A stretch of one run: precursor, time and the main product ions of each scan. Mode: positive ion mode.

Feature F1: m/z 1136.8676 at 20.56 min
310.2783:23 309.2759:100 92.0369:12

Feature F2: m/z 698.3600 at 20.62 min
475.3803:11 474.3749:40 461.3621:10 460.3593:31 456.3642:16 443.3532:6 442.3497:18 237.1496:9 236.1472:100 144.1009:19 119.0849:12

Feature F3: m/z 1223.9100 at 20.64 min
310.2783:13 309.2761:100 307.2608:12 95.0851:12 92.0441:7 89.0596:5

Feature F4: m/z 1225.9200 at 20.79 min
310.2786:29 309.2760:100 307.2598:8 95.0853:12

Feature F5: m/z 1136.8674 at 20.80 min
311.2821:4 310.2787:29 309.2762:100 109.1008:5 95.0855:6 92.0441:16

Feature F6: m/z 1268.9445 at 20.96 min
310.2793:16 309.2764:100 197.0843:4 124.8945:5 92.0443:11

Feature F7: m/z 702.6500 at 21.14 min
563.4994:53 257.2645:19 256.2611:100

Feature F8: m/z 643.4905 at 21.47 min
310.2810:18 309.2760:100 133.0849:5 95.0854:5 92.0375:8 89.0594:16

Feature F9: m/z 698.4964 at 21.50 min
236.1474:14 120.0878:10 119.0848:100

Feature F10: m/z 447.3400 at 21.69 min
413.3405:8 359.0208:9 356.2481:7 214.0762:6 197.2085:7 195.2189:7 167.0328:12 150.0248:7 149.0223:100

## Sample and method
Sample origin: Theonella swinhoei
Instrument: Q Exactive
Strain: yellow chemotype
Data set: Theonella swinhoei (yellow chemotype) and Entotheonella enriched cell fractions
